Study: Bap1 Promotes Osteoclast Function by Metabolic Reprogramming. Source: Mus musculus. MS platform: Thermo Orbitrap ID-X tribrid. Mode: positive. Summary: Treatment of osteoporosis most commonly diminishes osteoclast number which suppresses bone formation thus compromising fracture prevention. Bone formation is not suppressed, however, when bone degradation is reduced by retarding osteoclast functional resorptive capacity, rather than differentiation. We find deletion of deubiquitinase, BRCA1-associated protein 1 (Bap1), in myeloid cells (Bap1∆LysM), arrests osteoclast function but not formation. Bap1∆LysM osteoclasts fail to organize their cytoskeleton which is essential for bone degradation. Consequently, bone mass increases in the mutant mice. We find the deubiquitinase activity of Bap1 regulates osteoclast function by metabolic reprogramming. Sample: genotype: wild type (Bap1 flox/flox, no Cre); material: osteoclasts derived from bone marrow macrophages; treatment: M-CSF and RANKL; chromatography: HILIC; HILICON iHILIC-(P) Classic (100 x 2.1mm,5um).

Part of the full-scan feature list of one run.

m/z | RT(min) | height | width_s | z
353.117 | 1.86 | 1.0e6 | 22 | 1
347.193 | 1.86 | 6.8e5 | 24 | 1
317.182 | 1.86 | 5.1e5 | 37 | -
604.385 | 1.86 | 4.5e5 | 8 | 1
475.276 | 1.86 | 2.9e5 | 15 | 1
212.095 | 1.89 | 5.9e5 | 7 | -
343.198 | 1.89 | 3.2e5 | 25 | -
388.219 | 1.92 | 1.0e6 | 24 | 1
478.230 | 1.92 | 5.3e5 | 17 | 1
397.219 | 1.92 | 4.4e5 | 20 | -
571.266 | 1.92 | 3.4e5 | 22 | 1
418.230 | 1.92 | 3.2e5 | 22 | -
329.182 | 1.92 | 2.6e5 | 22 | 1
414.235 | 1.94 | 4.5e5 | 24 | -
336.155 | 1.94 | 4.1e5 | 19 | -
374.203 | 2.00 | 3.0e5 | 34 | -
246.145 | 2.03 | 2.4e6 | 22 | 1
255.145 | 2.03 | 8.2e5 | 19 | 1
345.177 | 2.17 | 3.3e5 | 31 | 1
92.037 | 2.20 | 8.8e5 | 31 | -
118.123 | 2.20 | 8.2e5 | 9 | 1
426.235 | 2.20 | 4.1e5 | 48 | -
246.170 | 2.20 | 3.6e5 | 15 | 1
333.177 | 2.20 | 2.8e5 | 41 | -
212.095 | 2.29 | 8.0e5 | 29 | -
355.198 | 2.29 | 3.4e5 | 33 | 1
239.103 | 2.31 | 2.9e5 | 22 | -
242.284 | 2.34 | 7.0e5 | 12 | 1
136.062 | 2.37 | 7.3e5 | 5 | -
258.145 | 2.37 | 4.9e5 | 52 | 1
112.062 | 2.37 | 3.5e5 | 10 | -
92.037 | 2.40 | 8.1e5 | 16 | -
212.095 | 2.46 | 6.2e5 | 10 | -
268.104 | 2.49 | 3.1e7 | 14 | 1
136.062 | 2.49 | 9.3e6 | 10 | 1
210.134 | 2.52 | 1.0e6 | 7 | 1
114.066 | 2.52 | 8.4e5 | 7 | -
269.101 | 2.52 | 4.6e5 | 14 | 1
232.154 | 2.52 | 4.2e5 | 14 | 1
136.062 | 2.60 | 1.1e7 | 12 | 1
114.066 | 2.63 | 5.9e6 | 12 | 1
214.253 | 2.63 | 3.6e5 | 21 | 1
137.046 | 2.72 | 3.2e6 | 7 | -
212.095 | 2.75 | 6.2e5 | 24 | -
366.152 | 2.75 | 2.9e5 | 10 | 1
126.066 | 2.75 | 2.6e5 | 12 | -
604.385 | 2.77 | 7.3e5 | 7 | 1
137.046 | 2.80 | 3.9e6 | 9 | 1
137.046 | 2.89 | 3.1e6 | 14 | -
122.097 | 2.89 | 3.5e5 | 16 | -
92.037 | 2.95 | 8.4e5 | 49 | -
171.149 | 2.98 | 1.6e6 | 10 | 1
218.139 | 2.98 | 3.7e5 | 5 | -
218.139 | 3.06 | 7.5e5 | 7 | 1
241.155 | 3.09 | 3.9e5 | 71 | -
229.155 | 3.09 | 3.5e5 | 14 | 1
120.081 | 3.12 | 4.9e5 | 5 | -
122.096 | 3.15 | 3.8e5 | 110 | -
166.086 | 3.24 | 6.5e6 | 7 | 1
103.054 | 3.27 | 1.1e6 | 9 | 1
118.065 | 3.27 | 6.7e5 | 10 | 1
318.300 | 3.27 | 4.3e5 | 10 | 1
112.051 | 3.33 | 1.6e6 | 5 | -
103.054 | 3.33 | 1.2e6 | 7 | 1
118.065 | 3.33 | 8.6e5 | 12 | 1
212.095 | 3.33 | 8.0e5 | 24 | -
120.081 | 3.36 | 7.7e6 | 17 | 1
401.287 | 3.38 | 5.9e5 | 19 | 1
112.051 | 3.41 | 2.9e6 | 12 | 1
368.425 | 3.41 | 8.6e5 | 9 | 1
103.054 | 3.41 | 8.0e5 | 10 | -
274.274 | 3.47 | 2.5e6 | 10 | 1
340.394 | 3.50 | 2.9e5 | 7 | 1
360.363 | 3.53 | 1.1e6 | 9 | 1
118.086 | 3.56 | 1.1e7 | 5 | 1
312.363 | 3.62 | 6.1e5 | 10 | 1
332.331 | 3.67 | 5.5e6 | 10 | 1
118.086 | 3.70 | 3.0e7 | 14 | 1
138.049 | 3.70 | 2.3e6 | 5 | 1
119.090 | 3.70 | 1.7e6 | 12 | 1
284.331 | 3.73 | 1.8e6 | 8 | 1
132.102 | 3.76 | 9.0e6 | 12 | -
137.043 | 3.76 | 4.5e5 | 8 | -
137.046 | 3.79 | 7.2e7 | 10 | 1
269.088 | 3.79 | 8.5e6 | 15 | 1
537.169 | 3.79 | 4.6e6 | 10 | 1
138.049 | 3.79 | 3.8e6 | 7 | 1
86.096 | 3.79 | 3.2e6 | 15 | 1
138.043 | 3.79 | 7.8e5 | 15 | 1
110.035 | 3.79 | 3.7e5 | 15 | -
327.141 | 3.79 | 2.7e5 | 12 | 1
204.123 | 3.81 | 2.1e7 | 13 | 1
132.102 | 3.81 | 1.3e7 | 10 | 1
304.300 | 3.81 | 5.8e6 | 8 | 1
119.035 | 3.81 | 4.3e5 | 13 | -
291.070 | 3.81 | 4.0e5 | 17 | 1
118.086 | 3.84 | 6.1e6 | 8 | -
86.096 | 3.84 | 3.2e6 | 12 | 1
373.281 | 3.87 | 6.0e5 | 19 | 1
401.287 | 3.87 | 5.5e5 | 18 | 1
137.049 | 3.87 | 5.2e5 | 18 | 1
530.330 | 3.87 | 2.6e5 | 12 | 1
498.340 | 3.90 | 2.6e5 | 12 | 1
230.248 | 3.95 | 2.7e6 | 7 | 1
152.057 | 4.01 | 1.8e6 | 5 | 1
132.102 | 4.04 | 5.9e6 | 12 | -
212.095 | 4.04 | 6.6e5 | 17 | -
152.057 | 4.07 | 2.1e6 | 10 | 1
137.046 | 4.10 | 3.7e6 | 9 | -
92.037 | 4.15 | 6.5e5 | 56 | -
150.058 | 4.21 | 4.7e5 | 10 | -
244.093 | 4.24 | 5.2e5 | 5 | 1
495.766 | 4.24 | 2.7e5 | 9 | 2
112.051 | 4.27 | 1.9e6 | 12 | 1
525.256 | 4.27 | 3.5e5 | 7 | 1
387.272 | 4.30 | 3.7e5 | 19 | 1
150.058 | 4.33 | 2.5e6 | 12 | 1
133.032 | 4.33 | 4.3e5 | 10 | -
401.251 | 4.33 | 3.9e5 | 10 | 1
244.129 | 4.36 | 5.0e5 | 10 | 1
688.156 | 4.36 | 3.2e5 | 7 | 1
122.096 | 4.36 | 3.1e5 | 19 | -
177.044 | 4.41 | 3.6e5 | 45 | -
373.245 | 4.41 | 3.3e5 | 12 | 1
502.324 | 4.41 | 2.9e5 | 10 | 1
359.265 | 4.44 | 5.0e5 | 26 | 1
430.302 | 4.44 | 3.4e5 | 14 | 1
713.067 | 4.47 | 1.5e6 | 46 | -
711.070 | 4.47 | 1.2e6 | 46 | 1
715.064 | 4.47 | 1.2e6 | 45 | 1
709.073 | 4.47 | 5.7e5 | 48 | 1
336.053 | 4.47 | 5.5e5 | 41 | -
727.435 | 4.47 | 5.2e5 | 9 | 1
287.044 | 4.47 | 3.6e5 | 38 | -
338.050 | 4.50 | 9.9e5 | 41 | -
188.071 | 4.50 | 8.2e5 | 10 | 1
340.047 | 4.50 | 7.6e5 | 43 | -
205.097 | 4.50 | 4.9e5 | 14 | 1
283.050 | 4.50 | 3.4e5 | 36 | -
342.044 | 4.50 | 3.2e5 | 41 | -
719.058 | 4.50 | 2.6e5 | 46 | -
152.057 | 4.53 | 4.2e5 | 5 | -
321.112 | 4.56 | 6.3e5 | 7 | 1
285.047 | 4.58 | 5.5e5 | 39 | -
179.041 | 4.58 | 3.2e5 | 45 | -
248.124 | 4.58 | 3.1e5 | 8 | -
261.144 | 4.61 | 1.5e6 | 7 | 1
116.070 | 4.64 | 1.1e6 | 7 | -
218.113 | 4.64 | 6.4e5 | 7 | -
72.081 | 4.67 | 2.0e6 | 5 | 1
212.095 | 4.67 | 7.3e5 | 10 | -
714.396 | 4.67 | 4.0e5 | 8 | 2
118.086 | 4.70 | 8.3e6 | 9 | 1
742.907 | 4.70 | 5.8e5 | 9 | 2
118.086 | 4.72 | 8.0e6 | 14 | 1
234.108 | 4.72 | 4.7e5 | 9 | -
116.071 | 4.75 | 1.9e7 | 12 | 1
72.081 | 4.75 | 3.0e6 | 7 | 1
117.074 | 4.75 | 1.1e6 | 10 | 1
247.058 | 4.75 | 5.7e5 | 7 | -
373.256 | 4.75 | 3.3e5 | 12 | 1
193.082 | 4.75 | 2.7e5 | 7 | -
288.228 | 4.78 | 3.1e5 | 12 | 1
345.250 | 4.78 | 2.8e5 | 10 | 1
359.102 | 4.78 | 2.6e5 | 9 | -
212.095 | 4.84 | 9.5e5 | 10 | -
244.094 | 4.84 | 4.0e5 | 9 | -
348.170 | 4.84 | 3.1e5 | 10 | 1
152.057 | 4.87 | 6.8e6 | 10 | 1
284.099 | 4.90 | 5.0e6 | 10 | 1
174.033 | 4.90 | 1.6e6 | 7 | 1
247.129 | 4.90 | 1.3e6 | 9 | 1
92.037 | 4.90 | 6.2e5 | 19 | -
320.164 | 4.90 | 3.5e5 | 10 | 1
597.853 | 4.90 | 2.6e5 | 12 | 2
569.293 | 4.92 | 4.1e5 | 10 | 1
588.372 | 4.95 | 1.4e6 | 10 | 1
294.181 | 4.95 | 1.3e6 | 10 | 1
322.187 | 4.95 | 1.1e6 | 10 | 1
488.728 | 4.98 | 8.9e6 | 10 | 2
310.113 | 4.98 | 7.4e6 | 12 | 1
274.092 | 4.98 | 6.2e6 | 12 | 1
292.103 | 4.98 | 3.7e6 | 10 | 1
489.303 | 4.98 | 1.4e6 | 10 | 1
212.095 | 4.98 | 1.2e6 | 8 | 1
332.095 | 4.98 | 3.9e5 | 14 | 1
116.071 | 5.01 | 5.8e5 | 12 | -
574.308 | 5.01 | 3.2e5 | 10 | 1
614.387 | 5.04 | 3.9e5 | 14 | 1
162.112 | 5.07 | 3.4e7 | 5 | 1
460.277 | 5.07 | 4.5e5 | 12 | 1
349.118 | 5.07 | 2.9e5 | 10 | -
182.081 | 5.09 | 4.1e6 | 9 | 1
136.076 | 5.09 | 1.1e6 | 9 | 1
165.055 | 5.09 | 6.7e5 | 9 | 1
389.251 | 5.09 | 4.6e5 | 19 | 1
119.049 | 5.09 | 3.9e5 | 9 | -
118.065 | 5.09 | 3.6e5 | 9 | -
123.044 | 5.09 | 3.5e5 | 9 | -
162.116 | 5.09 | 3.0e5 | 9 | 1
182.081 | 5.12 | 3.5e6 | 5 | 1
417.246 | 5.12 | 1.2e6 | 12 | 1
91.054 | 5.12 | 6.7e5 | 9 | -
474.267 | 5.12 | 4.2e5 | 10 | 1
415.224 | 5.12 | 3.9e5 | 10 | 2
189.123 | 5.12 | 3.3e5 | 10 | -
288.203 | 5.15 | 1.0e6 | 7 | -
212.095 | 5.18 | 1.2e6 | 14 | -
361.245 | 5.18 | 2.8e5 | 17 | 1
166.053 | 5.21 | 8.1e5 | 10 | 1
260.197 | 5.24 | 4.1e6 | 5 | 1
146.118 | 5.24 | 2.7e6 | 10 | 1
160.133 | 5.24 | 5.3e5 | 10 | 1
418.719 | 5.24 | 2.8e5 | 10 | 2
288.203 | 5.26 | 5.4e6 | 12 | 1
503.319 | 5.26 | 4.4e5 | 12 | 1
910.923 | 5.26 | 4.3e5 | 9 | 2
178.071 | 5.26 | 3.7e5 | 10 | -
92.037 | 5.29 | 4.9e5 | 19 | -
385.256 | 5.32 | 6.0e5 | 10 | 1
359.240 | 5.35 | 1.4e6 | 12 | 1
882.892 | 5.35 | 8.7e5 | 9 | 2
290.135 | 5.35 | 8.1e5 | 9 | 1
357.250 | 5.38 | 2.6e6 | 10 | 1
375.206 | 5.38 | 1.0e6 | 10 | 1
331.234 | 5.38 | 9.8e5 | 10 | 1
402.271 | 5.38 | 9.0e5 | 10 | 1
430.277 | 5.38 | 5.2e5 | 12 | 1
388.255 | 5.41 | 1.0e6 | 12 | 1
701.394 | 5.41 | 4.3e5 | 9 | 1
381.213 | 5.44 | 3.8e5 | 10 | 1
501.303 | 5.46 | 3.2e5 | 14 | 1
375.235 | 5.49 | 1.2e6 | 15 | 1
126.022 | 5.52 | 3.5e7 | 7 | 1
251.037 | 5.52 | 6.5e6 | 8 | 1
376.051 | 5.52 | 1.8e6 | 12 | 1
446.272 | 5.52 | 1.4e6 | 10 | 1
290.128 | 5.52 | 7.4e5 | 10 | 1
402.246 | 5.52 | 3.4e5 | 20 | 1
475.288 | 5.52 | 3.2e5 | 12 | 1
501.066 | 5.55 | 4.3e6 | 12 | 1
626.081 | 5.55 | 2.8e6 | 10 | 1
751.095 | 5.55 | 5.5e5 | 12 | 1
108.011 | 5.55 | 4.5e5 | 12 | -
262.122 | 5.55 | 3.8e5 | 12 | 1
876.110 | 5.55 | 3.2e5 | 10 | 1
130.159 | 5.55 | 2.6e5 | 14 | -
518.093 | 5.55 | 2.6e5 | 12 | -
126.022 | 5.58 | 3.1e7 | 12 | 1
495.110 | 5.58 | 3.8e5 | 8 | -
120.066 | 5.61 | 3.7e6 | 8 | 1
214.130 | 5.61 | 6.8e5 | 8 | 1
102.055 | 5.61 | 6.2e5 | 8 | -
347.229 | 5.61 | 6.0e5 | 15 | 1
74.060 | 5.61 | 5.2e5 | 8 | -
92.037 | 5.61 | 4.6e5 | 20 | -
389.214 | 5.61 | 4.1e5 | 17 | 1
723.114 | 5.63 | 2.7e5 | 7 | 1
598.100 | 5.66 | 4.7e5 | 7 | -
136.062 | 5.66 | 2.6e5 | 7 | -
348.070 | 5.69 | 2.0e7 | 9 | 1
331.209 | 5.69 | 3.7e5 | 12 | 1
402.271 | 5.69 | 3.4e5 | 12 | -
349.068 | 5.69 | 3.4e5 | 9 | -
274.187 | 5.72 | 4.0e6 | 10 | 1
695.133 | 5.72 | 5.2e5 | 9 | 1
416.262 | 5.72 | 4.7e5 | 15 | 1
497.278 | 5.72 | 4.4e5 | 10 | 2
374.240 | 5.72 | 3.4e5 | 15 | 1
246.181 | 5.75 | 2.7e6 | 10 | 1
345.225 | 5.75 | 2.2e6 | 10 | 1
212.095 | 5.75 | 1.2e6 | 19 | -
288.167 | 5.75 | 2.8e5 | 9 | -
317.218 | 5.78 | 9.1e5 | 9 | 1
132.066 | 5.78 | 4.8e5 | 7 | -
257.161 | 5.78 | 4.1e5 | 10 | 2
185.165 | 5.78 | 3.6e5 | 14 | 1
388.256 | 5.80 | 8.9e5 | 10 | -
260.160 | 5.80 | 3.6e5 | 7 | -
114.066 | 5.83 | 4.7e5 | 8 | -
308.091 | 5.86 | 7.7e6 | 10 | 1
156.077 | 5.86 | 7.5e5 | 21 | 1
149.064 | 5.86 | 4.7e5 | 12 | 1
258.104 | 5.89 | 3.5e5 | 12 | -
173.478 | 5.89 | 2.8e5 | 17 | -
132.077 | 5.92 | 1.5e8 | 10 | 1
90.055 | 5.92 | 4.7e6 | 14 | 1
133.074 | 5.92 | 1.4e6 | 8 | 1
114.066 | 5.92 | 1.3e6 | 12 | 1
263.146 | 5.92 | 1.0e6 | 10 | 1
102.055 | 5.92 | 5.0e5 | 14 | -
110.071 | 5.92 | 3.3e5 | 19 | -
258.110 | 5.94 | 4.3e7 | 12 | 1
133.080 | 5.94 | 7.2e6 | 10 | 1
389.180 | 5.94 | 2.1e6 | 9 | 1
132.079 | 5.94 | 1.6e6 | 14 | 1
515.213 | 5.94 | 8.6e5 | 7 | 1
132.081 | 5.94 | 8.6e5 | 14 | -
104.107 | 5.94 | 8.1e5 | 10 | -
362.084 | 5.94 | 3.5e5 | 14 | -
132.083 | 5.94 | 3.0e5 | 15 | -
284.106 | 5.94 | 2.9e5 | 12 | -
280.092 | 5.94 | 2.6e5 | 12 | -
132.076 | 5.97 | 8.1e6 | 17 | -
110.027 | 5.97 | 1.9e6 | 12 | -
92.037 | 5.97 | 4.3e5 | 19 | -
132.080 | 6.00 | 1.2e6 | 12 | 1
132.082 | 6.00 | 4.8e5 | 14 | -
129.066 | 6.00 | 4.4e5 | 7 | -
570.325 | 6.09 | 6.2e5 | 10 | 1
134.045 | 6.12 | 2.4e6 | 9 | 1
88.039 | 6.12 | 3.2e5 | 9 | -
285.672 | 6.12 | 2.9e5 | 10 | 2
147.076 | 6.15 | 1.3e7 | 9 | 1
130.050 | 6.15 | 7.6e6 | 9 | 1
664.117 | 6.15 | 3.2e6 | 10 | 1
84.044 | 6.15 | 1.2e6 | 9 | 1
133.061 | 6.15 | 9.1e5 | 10 | 1
314.182 | 6.18 | 3.5e5 | 10 | -
627.358 | 6.18 | 2.6e5 | 10 | 1
146.092 | 6.20 | 3.5e5 | 9 | -
271.153 | 6.23 | 4.9e6 | 11 | 2
90.055 | 6.23 | 3.1e6 | 9 | 1
609.328 | 6.23 | 5.0e5 | 10 | 2
331.045 | 6.26 | 2.1e6 | 11 | 1
541.298 | 6.26 | 1.4e6 | 11 | 1
104.071 | 6.26 | 1.2e6 | 11 | -
212.095 | 6.26 | 1.0e6 | 12 | -
315.067 | 6.26 | 4.4e5 | 11 | 1
87.044 | 6.26 | 4.1e5 | 11 | -
293.098 | 6.26 | 4.0e5 | 11 | -
90.055 | 6.29 | 2.7e6 | 11 | 1
405.209 | 6.29 | 3.4e5 | 9 | 1
373.219 | 6.29 | 2.9e5 | 11 | 1
106.050 | 6.32 | 3.6e5 | 11 | -
386.240 | 6.32 | 3.4e5 | 14 | 1
360.224 | 6.32 | 3.3e5 | 19 | 1
345.213 | 6.32 | 3.2e5 | 12 | 1
552.775 | 6.32 | 2.7e5 | 11 | 2
184.073 | 6.35 | 8.3e6 | 12 | 1
102.128 | 6.35 | 4.2e5 | 21 | 1
122.096 | 6.35 | 3.5e5 | 55 | -
325.043 | 6.38 | 1.3e6 | 9 | 1
212.095 | 6.38 | 1.0e6 | 14 | 1
106.050 | 6.38 | 5.5e5 | 9 | -
92.037 | 6.38 | 5.1e5 | 19 | -
102.128 | 6.41 | 3.8e5 | 9 | 1
304.162 | 6.44 | 4.0e5 | 9 | 1
216.063 | 6.44 | 4.0e5 | 5 | -
203.114 | 6.47 | 1.1e6 | 5 | 1
118.061 | 6.47 | 4.5e5 | 9 | -
276.155 | 6.50 | 4.9e5 | 9 | 1
355.011 | 6.50 | 3.5e5 | 11 | 1
122.096 | 6.50 | 3.3e5 | 11 | -
216.063 | 6.53 | 2.1e6 | 9 | 1
483.292 | 6.53 | 1.3e6 | 9 | 1
428.262 | 6.53 | 4.6e5 | 11 | 1
402.235 | 6.53 | 3.1e5 | 9 | 1
242.150 | 6.53 | 3.0e5 | 9 | 2
359.204 | 6.53 | 2.6e5 | 9 | 1
132.077 | 6.59 | 1.5e6 | 12 | -
293.098 | 6.59 | 8.7e5 | 7 | 1
279.150 | 6.59 | 3.7e5 | 9 | 2
317.193 | 6.62 | 8.0e5 | 11 | 1
92.037 | 6.62 | 4.0e5 | 7 | -
132.077 | 6.65 | 1.6e6 | 34 | -
534.636 | 6.67 | 2.6e5 | 9 | 3
289.187 | 6.70 | 3.0e5 | 11 | 1
608.089 | 6.79 | 4.7e5 | 9 | 1
212.095 | 6.82 | 8.5e5 | 7 | -
343.209 | 6.82 | 5.0e5 | 11 | 1
142.026 | 6.88 | 1.0e6 | 9 | 1
246.155 | 6.88 | 4.0e5 | 9 | -
315.203 | 6.88 | 3.5e5 | 13 | 1
212.095 | 6.91 | 1.0e6 | 9 | -
615.155 | 6.91 | 7.1e5 | 11 | 1
258.110 | 6.91 | 4.0e5 | 25 | 1
246.156 | 6.97 | 3.0e6 | 11 | 1
324.059 | 6.97 | 1.0e6 | 11 | 1
122.096 | 7.00 | 3.9e5 | 36 | -
144.982 | 7.00 | 2.9e5 | 20 | -
218.150 | 7.03 | 1.8e6 | 11 | 1
212.095 | 7.06 | 9.2e5 | 13 | 1
432.220 | 7.09 | 3.9e5 | 9 | 1
262.151 | 7.13 | 1.9e6 | 9 | 1
122.096 | 7.13 | 4.1e5 | 13 | -
234.145 | 7.13 | 3.3e5 | 6 | 1
234.145 | 7.19 | 6.8e5 | 7 | 1
106.086 | 7.19 | 4.4e5 | 13 | 1
301.187 | 7.19 | 4.0e5 | 11 | 1
447.068 | 7.25 | 2.6e5 | 9 | 1
349.183 | 7.28 | 6.0e5 | 9 | 1
314.692 | 7.31 | 4.4e5 | 11 | 2
321.177 | 7.34 | 4.7e5 | 9 | 1
88.112 | 7.34 | 3.6e5 | 17 | 1
132.077 | 7.37 | 5.8e5 | 17 | -
399.145 | 7.41 | 7.2e5 | 11 | 1
584.089 | 7.41 | 5.2e5 | 9 | 1
122.096 | 7.41 | 4.2e5 | 17 | -
405.009 | 7.41 | 3.7e5 | 9 | 1
